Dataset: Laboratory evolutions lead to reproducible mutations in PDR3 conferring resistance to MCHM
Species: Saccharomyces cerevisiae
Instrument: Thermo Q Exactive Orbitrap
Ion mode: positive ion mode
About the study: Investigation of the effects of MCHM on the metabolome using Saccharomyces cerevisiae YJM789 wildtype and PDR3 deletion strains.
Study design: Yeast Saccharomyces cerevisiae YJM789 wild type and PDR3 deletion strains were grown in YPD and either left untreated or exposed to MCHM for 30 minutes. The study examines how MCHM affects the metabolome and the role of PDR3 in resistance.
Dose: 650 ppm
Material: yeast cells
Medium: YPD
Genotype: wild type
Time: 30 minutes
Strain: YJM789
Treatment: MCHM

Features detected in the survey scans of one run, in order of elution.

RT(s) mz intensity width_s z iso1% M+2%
175 434.200 5.7e5 4 - - -
175 344.667 5.3e5 5 - - -
175 380.681 4.6e5 6 - - -
175 110.037 4.0e5 6 - - -
175 181.606 3.5e5 6 - - -
175 223.124 3.2e5 8 - - -
175 523.723 3.1e5 3 - - -
175 131.975 2.9e5 9 - - -
175 98.516 2.3e5 4 - - -
176 110.017 1.5e6 10 - - -
176 369.693 1.2e6 4 2 45 -
176 462.863 1.1e6 4 3 53 -
176 347.399 9.1e5 3 - - -
176 464.231 8.7e5 3 2 43 -
176 365.672 8.5e5 5 2 40 -
176 91.505 8.4e5 9 - - -
176 447.725 8.1e5 4 - - -
176 347.650 7.5e5 3 - - -
176 451.712 6.3e5 4 - - -
176 110.004 5.2e5 24 - - -
176 182.977 3.6e5 10 - - -
176 182.979 3.5e5 6 - - -
176 234.132 2.8e5 22 - - -
176 203.601 2.7e5 3 - - -
176 154.985 2.6e5 5 - - -
176 80.050 2.0e5 30 - - -
176 131.032 1.8e5 17 - - -
176 67.997 1.8e5 15 - - -
176 99.014 2.0e6 10 - - -
176 110.017 1.9e6 7 - - -
176 175.090 1.9e6 5 - - -
176 156.991 1.5e6 8 - - -
176 589.794 1.5e6 5 2 60 -
176 88.510 1.4e6 10 - - -
176 109.525 1.2e6 23 - - -
176 266.627 1.1e6 4 - - -
176 110.037 5.7e5 10 - - -
176 512.247 4.9e5 4 - - -
176 411.505 4.8e5 3 3 55 -
176 458.704 4.7e5 4 2 55 -
176 256.159 4.4e5 5 - - -
176 349.172 4.2e5 4 - - -
176 383.486 4.2e5 4 - - -
176 90.006 3.2e5 24 - - -
176 153.501 3.2e5 13 - - -
176 163.991 3.1e5 21 - - -
176 154.984 3.1e5 13 - - -
176 266.640 2.9e5 5 - - -
176 83.072 2.9e5 22 - - -
176 183.982 2.9e5 22 - - -
176 415.705 2.5e5 6 - - -
176 319.284 1.7e5 9 - - -
176 342.190 1.6e5 10 - - -
176 232.962 1.5e5 8 - - -
177 90.009 1.7e6 7 - - -
177 383.696 1.4e6 4 2 37 -
177 327.142 1.1e6 4 - - -
177 279.648 9.8e5 3 - - -
177 373.396 9.4e5 3 - - -
177 404.670 7.8e5 6 2 36 -
177 497.525 7.5e5 4 3 75 -
177 359.522 5.8e5 10 - - -
177 168.484 5.4e5 22 - - -
177 373.646 5.3e5 3 - - -
177 683.822 4.3e5 3 - - -
177 335.156 4.1e5 4 - - -
177 159.969 4.1e5 10 - - -
177 308.159 3.9e5 6 - - -
177 110.027 3.5e5 12 - - -
177 314.159 3.4e5 2 - - -
177 193.930 3.4e5 13 - - -
177 185.964 3.3e5 10 - - -
177 431.189 2.8e5 3 - - -
177 316.156 2.7e5 7 - - -
177 122.964 2.0e5 14 - - -
177 98.509 1.7e5 9 - - -
177 65.061 1.4e5 10 - - -
177 258.110 1.3e5 8 - - -
178 558.750 1.6e6 3 2 52 -
178 131.035 1.3e6 22 - - -
178 718.824 1.3e6 4 2 92 -
178 329.164 1.1e6 3 - - -
178 378.188 1.0e6 3 - - -
178 504.250 8.7e5 4 2 60 -
178 110.026 8.0e5 22 - - -
178 390.808 3.3e5 3 - - -
178 334.872 2.0e5 10 - - -
178 489.953 1.7e5 3 - - -
178 89.003 1.3e5 6 - - -
179 138.495 1.4e6 23 - - -
179 495.580 8.3e5 4 3 75 -
179 129.536 7.4e5 22 - - -
179 347.157 6.8e5 5 - - -
179 275.974 6.2e5 14 - - -
179 472.228 5.8e5 3 - - -
179 365.180 5.2e5 5 - - -
179 514.742 3.8e5 3 - - -
179 206.477 3.5e5 21 - - -
179 288.635 2.9e5 3 - - -
179 377.659 2.9e5 4 - - -
179 217.105 1.8e5 10 - - -
179 178.071 1.2e5 7 - - -
180 234.948 1.1e6 23 - - -
180 607.774 9.2e5 4 2 66 -
180 423.701 4.1e5 3 - - -
180 330.669 3.9e5 2 - - -
180 61.042 3.5e5 7 - - -
180 298.520 3.5e5 4 - - -
180 568.940 3.4e5 3 - - -
180 423.491 2.9e5 3 - - -
180 184.990 2.1e5 9 - - -
180 188.458 1.9e5 9 - - -
180 200.984 1.4e5 7 - - -
180 164.564 1.3e5 6 - - -
180 234.957 2.0e6 23 - - -
180 544.747 1.4e6 3 2 47 -
180 459.712 8.1e5 4 2 56 -
180 154.997 3.0e5 22 - - -
180 295.151 2.4e5 3 - - -
180 174.954 2.2e5 21 - - -
180 219.970 1.3e5 6 - - -
180 242.983 1.1e5 6 - - -
181 468.699 2.1e6 4 2 41 -
181 500.912 1.2e6 3 3 75 -
181 186.957 9.9e5 66 - - -
181 388.183 3.5e5 4 - - -
181 282.911 3.0e5 23 - - -
181 330.775 3.0e5 3 - - -
181 209.946 2.6e5 22 - - -
181 253.963 2.0e5 7 - - -
181 156.042 1.2e5 6 - - -
182 256.645 5.0e5 5 - - -
182 605.218 3.7e5 3 3 82 -
182 454.165 3.4e5 3 2 66 -
182 545.737 3.1e5 6 - - -
182 454.415 2.7e5 4 - - -
182 210.933 1.8e5 6 - - -
182 156.976 1.7e5 7 - - -
182 151.023 1.4e5 5 - - -
182 120.081 1.3e5 6 - - -
183 549.247 9.4e5 4 3 82 -
183 268.176 1.7e5 24 - - -
183 218.975 1.4e5 4 - - -
183 264.944 1.1e5 5 - - -
184 270.821 1.9e6 4 3 46 -
184 133.033 1.7e6 4 - - -
184 405.727 6.8e5 4 2 33 -
184 90.092 1.8e5 7 - - -
184 260.001 1.7e5 6 - - -
184 395.855 9.0e5 3 - - -
184 70.992 3.0e5 5 - - -
184 139.496 2.6e5 6 - - -
184 279.970 2.2e5 6 - - -
184 213.135 2.1e5 11 - - -
184 130.159 2.0e5 18 - - -
184 380.337 1.8e5 16 - - -
185 90.527 2.2e6 17 - - -
185 157.989 1.5e6 4 - - -
185 183.010 1.3e6 4 - - -
185 491.547 1.1e6 4 3 49 -
185 199.016 8.9e5 3 - - -
185 236.957 8.7e5 5 - - -
185 227.010 7.1e5 4 - - -
185 145.955 6.8e5 4 - - -
185 134.032 6.0e5 3 - - -
185 98.962 6.0e5 4 - - -
185 277.974 5.0e5 6 - - -
185 207.477 3.9e5 5 - - -
185 108.518 3.7e5 4 - - -
185 238.953 3.7e5 4 - - -
185 306.892 3.3e5 5 - - -
185 101.509 3.0e5 4 - - -
185 140.986 3.0e5 3 - - -
185 201.976 2.7e5 4 - - -
185 278.897 2.6e5 3 - - -
185 92.005 2.4e5 5 - - -
186 91.006 2.0e6 5 - - -
186 140.996 1.9e6 4 - - -
186 100.511 1.7e6 4 - - -
186 132.032 1.6e6 5 - - -
186 198.018 1.6e6 4 - - -
186 69.994 1.3e6 4 - - -
186 113.519 1.1e6 4 - - -
186 182.022 1.1e6 4 - - -
186 134.530 1.0e6 5 - - -
186 207.018 9.8e5 4 - - -
186 121.024 9.4e5 5 - - -
186 92.504 9.1e5 4 - - -
186 112.517 8.3e5 6 - - -
186 142.991 6.5e5 4 - - -
186 200.013 6.4e5 4 - - -
186 117.960 6.3e5 4 - - -
186 143.981 5.9e5 4 - - -
186 230.005 5.7e5 4 - - -
186 152.047 5.7e5 5 - - -
186 302.921 5.0e5 5 - - -
186 187.981 4.8e5 3 - - -
186 184.018 4.7e5 4 - - -
186 130.035 4.6e5 6 - - -
186 92.007 4.4e5 4 - - -
186 331.914 4.3e5 3 - - -
186 289.889 4.2e5 4 - - -
186 332.911 3.9e5 7 - - -
186 169.484 3.8e5 5 - - -
186 209.013 3.6e5 4 - - -
186 153.045 3.5e5 3 - - -
186 501.911 3.3e5 6 - - -
186 120.524 3.2e5 3 - - -
186 236.948 3.2e5 6 - - -
186 195.020 2.9e5 6 - - -
186 118.029 2.6e5 5 - - -
186 171.978 2.5e5 3 - - -
186 200.996 2.3e5 16 - - -
186 247.943 2.1e5 20 - - -
186 256.176 2.0e5 17 - - -
186 61.048 1.7e5 12 - - -
186 265.195 1.6e5 3 - - -
187 138.996 2.0e6 21 - - -
187 153.994 1.9e6 6 - - -
187 98.014 1.7e6 6 - - -
187 88.510 1.6e6 13 - - -
187 89.009 1.6e6 6 - - -
187 108.016 1.5e6 22 - - -
187 97.515 1.4e6 22 - - -
187 77.999 1.2e6 10 - - -
187 287.889 9.0e5 7 - - -
187 99.010 7.9e5 22 - - -
187 99.013 7.6e5 12 - - -
187 74.531 7.5e5 3 - - -
187 74.033 7.1e5 3 - - -
187 205.017 7.0e5 20 - - -
187 172.957 7.0e5 23 - - -
187 129.959 6.4e5 22 - - -
187 115.059 6.2e5 5 - - -
187 243.018 6.0e5 21 - - -
187 327.919 4.9e5 5 - - -
187 213.983 4.7e5 23 - - -
187 94.042 4.5e5 4 - - -
187 180.022 4.4e5 21 - - -
187 326.920 4.2e5 8 - - -
187 222.017 4.1e5 22 - - -
187 160.965 4.0e5 20 - - -
187 72.938 3.8e5 9 - - -
187 118.526 3.8e5 9 - - -
187 194.022 3.8e5 22 - - -
187 112.967 3.8e5 6 - - -
187 119.025 3.6e5 6 - - -
187 104.048 3.5e5 6 - - -
187 140.962 3.4e5 6 - - -
187 199.996 3.1e5 22 - - -
187 197.013 2.8e5 22 - - -
187 155.987 2.7e5 10 - - -
187 276.181 2.5e5 10 - - -
187 223.015 2.5e5 4 - - -
187 199.976 2.5e5 21 - - -
187 149.024 1.5e5 7 - - -
188 124.042 1.7e6 5 - - -
188 90.009 1.7e6 14 - - -
188 83.537 1.0e6 5 - - -
188 155.991 9.7e5 23 - - -
188 97.969 5.4e5 22 - - -
188 170.985 4.8e5 10 - - -
188 111.969 4.8e5 22 - - -
188 248.148 4.5e5 20 - - -
188 83.040 4.4e5 6 - - -
188 298.964 4.3e5 6 - - -
188 315.972 4.3e5 6 - - -
188 304.892 4.0e5 22 - - -
188 175.492 3.7e5 9 - - -
188 264.967 3.1e5 24 - - -
188 61.048 2.2e5 14 - - -
188 173.996 1.5e5 15 - - -
188 115.558 1.9e6 5 - - -
188 95.546 1.9e6 5 - - -
188 110.009 1.8e6 5 - - -
188 141.051 1.7e6 5 - - -
188 74.033 1.3e6 4 - - -
188 115.059 1.2e6 4 - - -
188 82.014 1.2e6 5 - - -
188 169.046 1.1e6 5 - - -
188 265.016 1.0e6 3 - - -
188 53.019 1.0e6 5 - - -
188 103.051 9.5e5 5 - - -
188 104.547 9.0e5 5 - - -
188 255.939 8.6e5 4 - - -
188 165.068 8.4e5 6 - - -
188 83.038 7.9e5 5 - - -
188 92.041 7.7e5 5 - - -
188 122.521 7.7e5 6 - - -
188 203.007 7.0e5 5 - - -
188 211.068 6.3e5 3 - - -
188 104.049 6.0e5 3 - - -
188 280.993 5.2e5 5 - - -
188 257.465 5.0e5 5 - - -
188 157.006 4.7e5 21 - - -
188 83.035 4.6e5 3 - - -
188 137.526 4.4e5 4 - - -
188 244.947 4.1e5 5 - - -
188 272.942 4.1e5 6 - - -
188 91.543 4.0e5 3 - - -
188 244.024 4.0e5 4 - - -
188 137.988 3.6e5 22 - - -
188 299.913 3.6e5 18 - - -
188 96.961 3.0e5 11 - - -
188 232.173 2.8e5 4 - - -
188 128.020 2.7e5 3 - - -
188 62.025 2.3e5 3 - - -
188 65.020 2.0e5 19 - - -
188 178.562 1.9e5 18 - - -
188 118.123 1.8e5 16 - - -
188 385.693 1.6e5 4 - - -
188 211.004 1.4e5 12 - - -
189 227.983 1.2e6 67 - - -
189 147.072 6.0e5 5 - - -
189 197.021 3.4e5 22 - - -
189 159.024 3.0e5 7 - - -
189 147.971 2.9e5 22 - - -
189 95.543 2.5e5 3 - - -
189 218.157 2.4e5 4 - - -
189 243.102 2.1e5 73 - - -
189 156.976 2.0e5 6 - - -
190 415.854 1.0e6 3 3 43 -
190 555.595 5.4e5 3 3 92 -
190 276.897 3.2e5 19 - - -
190 154.984 2.5e5 3 - - -
190 109.987 2.0e5 18 - - -
191 237.020 3.6e5 16 - - -
191 114.519 3.6e5 12 - - -
191 196.994 2.9e5 19 - - -
191 169.998 2.0e5 18 - - -
191 549.246 1.9e5 7 - - -
191 239.149 1.7e5 17 - - -
192 103.508 2.2e6 5 - - -
192 104.508 1.4e6 6 - - -
192 146.981 1.3e6 15 - - -
192 93.505 1.2e6 5 - - -
192 190.112 8.4e5 3 - - -
192 162.985 6.1e5 6 - - -
192 151.950 5.1e5 5 - - -
192 115.517 4.8e5 5 - - -
192 164.982 4.8e5 4 - - -
192 336.910 4.6e5 4 - - -
192 209.986 4.1e5 5 - - -
192 408.543 4.0e5 4 3 39 -
192 251.167 3.7e5 5 - - -
192 119.014 3.5e5 14 - - -
192 153.949 3.4e5 3 - - -
192 116.517 2.8e5 4 - - -
192 249.458 2.6e5 8 - - -
192 128.951 2.6e5 63 - - -
192 108.023 2.4e5 14 - - -
192 104.009 2.4e5 4 - - -
192 103.011 2.3e5 3 - - -
192 166.980 2.3e5 3 - - -
192 211.982 2.0e5 3 - - -
192 317.507 2.0e5 5 - - -
192 219.970 1.5e5 4 - - -
192 130.522 1.2e6 18 - - -
192 149.953 9.0e5 5 - - -
192 91.024 7.3e5 4 - - -
192 94.503 7.0e5 6 - - -
192 95.502 4.5e5 5 - - -
192 102.029 4.3e5 10 - - -
192 192.124 3.7e5 6 - - -
192 284.172 3.4e5 3 - - -
192 235.640 2.5e5 3 - - -
192 320.938 2.4e5 4 - - -
192 210.933 1.8e5 6 - - -
192 103.956 1.8e5 6 - - -
193 61.008 2.1e6 3 - - -
193 143.091 5.8e5 3 - - -
193 223.161 4.8e5 4 - - -
193 252.163 2.7e5 8 - - -
193 266.166 2.2e5 4 - - -
193 434.427 2.0e5 3 - - -
193 83.072 1.9e5 10 - - -
194 208.653 8.7e5 6 2 26 -
194 194.650 7.2e5 8 - - -
194 199.132 6.2e5 7 - - -
194 280.812 4.0e5 5 - - -
194 222.656 3.0e5 6 - - -
194 499.267 2.9e5 3 - - -
194 168.445 2.6e5 4 - - -
194 178.991 1.8e5 30 - - -
194 125.530 1.3e5 5 - - -
195 82.023 2.0e6 3 - - -
195 83.518 8.8e5 3 - - -
195 154.486 7.5e5 9 - - -
195 430.433 6.5e5 4 - - -
195 279.165 5.4e5 4 - - -
195 259.171 4.1e5 8 - - -
195 573.576 3.6e5 3 - - -
195 200.985 3.1e5 10 - - -
195 490.580 2.8e5 5 3 71 -
195 198.491 2.5e5 16 - - -
195 130.102 2.2e5 5 - - -
195 177.977 2.2e5 7 - - -
195 184.486 2.0e5 21 - - -
195 574.243 1.4e5 3 - - -
196 312.943 2.0e6 8 1 14 10
